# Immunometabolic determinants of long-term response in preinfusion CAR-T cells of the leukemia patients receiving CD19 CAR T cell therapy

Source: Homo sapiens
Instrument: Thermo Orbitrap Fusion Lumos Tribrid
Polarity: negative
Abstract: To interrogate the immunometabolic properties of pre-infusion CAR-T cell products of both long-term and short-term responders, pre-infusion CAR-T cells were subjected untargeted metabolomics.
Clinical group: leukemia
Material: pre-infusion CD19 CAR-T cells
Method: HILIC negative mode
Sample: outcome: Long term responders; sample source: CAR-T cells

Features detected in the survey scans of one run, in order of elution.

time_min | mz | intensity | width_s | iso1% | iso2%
1.00 | 433.317 | 2.2e5 | 4 | - | -
1.00 | 429.195 | 2.0e5 | 6 | - | -
1.00 | 135.971 | 1.3e5 | 8 | - | -
1.00 | 653.302 | 1.3e5 | 2 | - | -
1.00 | 139.999 | 4.1e4 | 37 | - | -
1.00 | 167.038 | 2.9e4 | 3 | - | -
1.01 | 269.212 | 3.3e5 | 3 | - | -
1.01 | 134.895 | 1.9e5 | 3 | - | -
1.01 | 144.960 | 1.9e5 | 3 | - | -
1.01 | 106.041 | 1.5e5 | 2 | - | -
1.01 | 295.228 | 1.3e5 | 3 | - | -
1.01 | 249.153 | 1.0e5 | 3 | - | -
1.01 | 255.197 | 9.4e4 | 3 | - | -
1.01 | 195.139 | 7.7e4 | 4 | - | -
1.01 | 158.942 | 7.5e4 | 3 | - | -
1.01 | 345.244 | 4.7e4 | 2 | - | -
1.01 | 202.132 | 3.8e4 | 6 | - | -
1.01 | 165.056 | 2.9e4 | 11 | - | -
1.02 | 309.171 | 3.0e5 | 3 | - | -
1.02 | 220.147 | 2.7e5 | 3 | - | -
1.02 | 213.149 | 2.4e5 | 3 | - | -
1.02 | 144.045 | 2.4e5 | 3 | - | -
1.02 | 243.160 | 2.1e5 | 3 | - | -
1.02 | 313.239 | 1.5e5 | 3 | - | -
1.02 | 185.118 | 1.5e5 | 9 | - | -
1.02 | 257.176 | 1.5e5 | 2 | - | -
1.02 | 224.028 | 1.4e5 | 2 | - | -
1.02 | 155.071 | 1.4e5 | 3 | - | -
1.02 | 199.135 | 1.4e5 | 4 | - | -
1.02 | 355.168 | 1.3e5 | 2 | - | -
1.02 | 235.121 | 1.3e5 | 2 | - | -
1.02 | 319.228 | 1.3e5 | 3 | - | -
1.02 | 404.015 | 1.3e5 | 2 | - | -
1.02 | 241.181 | 1.2e5 | 3 | - | -
1.02 | 127.040 | 1.1e5 | 31 | - | -
1.02 | 225.025 | 1.1e5 | 2 | - | -
1.02 | 241.144 | 1.1e5 | 3 | - | -
1.02 | 283.191 | 1.1e5 | 3 | - | -
1.02 | 196.025 | 1.1e5 | 4 | - | -
1.02 | 241.039 | 1.1e5 | 2 | - | -
1.02 | 239.129 | 1.0e5 | 7 | - | -
1.02 | 311.223 | 1.0e5 | 3 | - | -
1.02 | 151.040 | 1.0e5 | 7 | - | -
1.02 | 211.134 | 9.8e4 | 3 | - | -
1.02 | 405.286 | 9.5e4 | 2 | - | -
1.02 | 285.243 | 9.3e4 | 2 | - | -
1.02 | 243.124 | 9.2e4 | 3 | - | -
1.02 | 169.087 | 9.1e4 | 17 | - | -
1.02 | 187.098 | 8.8e4 | 4 | - | -
1.02 | 225.007 | 8.5e4 | 2 | - | -
1.02 | 227.165 | 7.9e4 | 3 | - | -
1.02 | 201.114 | 7.4e4 | 6 | - | -
1.02 | 225.113 | 7.4e4 | 4 | - | -
1.02 | 239.093 | 7.1e4 | 5 | - | -
1.02 | 253.145 | 6.7e4 | 4 | - | -
1.02 | 269.176 | 6.5e4 | 2 | - | -
1.02 | 325.202 | 6.1e4 | 3 | - | -
1.02 | 341.270 | 6.1e4 | 4 | - | -
1.02 | 255.160 | 6.1e4 | 2 | - | -
1.02 | 227.092 | 6.0e4 | 3 | - | -
1.02 | 149.061 | 6.0e4 | 5 | - | -
1.02 | 191.108 | 5.9e4 | 6 | - | -
1.02 | 159.103 | 5.8e4 | 16 | - | -
1.02 | 269.139 | 5.7e4 | 4 | - | -
1.02 | 111.045 | 5.6e4 | 14 | - | -
1.02 | 249.186 | 5.5e4 | 3 | - | -
1.02 | 270.207 | 5.4e4 | 3 | - | -
1.02 | 197.119 | 5.1e4 | 4 | - | -
1.02 | 225.149 | 5.1e4 | 4 | - | -
1.02 | 285.134 | 5.0e4 | 4 | - | -
1.02 | 167.108 | 4.7e4 | 4 | - | -
1.02 | 223.134 | 4.4e4 | 6 | - | -
1.02 | 197.082 | 4.3e4 | 4 | - | -
1.02 | 157.123 | 4.3e4 | 21 | - | -
1.02 | 199.171 | 4.1e4 | 32 | - | -
1.02 | 193.088 | 4.0e4 | 3 | - | -
1.02 | 199.062 | 3.8e4 | 3 | - | -
1.02 | 181.087 | 3.8e4 | 8 | - | -
1.02 | 179.071 | 3.4e4 | 13 | - | -
1.02 | 150.002 | 3.0e4 | 19 | - | -
1.03 | 143.071 | 2.4e5 | 17 | - | -
1.03 | 157.087 | 1.9e5 | 14 | - | -
1.03 | 285.207 | 1.5e5 | 2 | - | -
1.03 | 185.082 | 1.5e5 | 8 | - | -
1.03 | 234.976 | 1.5e5 | 4 | - | -
1.03 | 267.090 | 1.4e5 | 4 | - | -
1.03 | 229.144 | 1.4e5 | 4 | - | -
1.03 | 241.108 | 1.4e5 | 3 | - | -
1.03 | 173.118 | 1.3e5 | 4 | - | -
1.03 | 269.131 | 1.3e5 | 2 | - | -
1.03 | 199.098 | 1.3e5 | 5 | - | -
1.03 | 99.045 | 1.2e5 | 4 | - | -
1.03 | 215.092 | 1.2e5 | 5 | - | -
1.03 | 491.359 | 1.2e5 | 2 | - | -
1.03 | 291.989 | 1.1e5 | 4 | - | -
1.03 | 388.253 | 1.1e5 | 3 | - | -
1.03 | 202.052 | 1.1e5 | 4 | - | -
1.03 | 257.139 | 1.0e5 | 3 | - | -
1.03 | 213.055 | 9.9e4 | 3 | - | -
1.03 | 214.144 | 9.8e4 | 5 | - | -
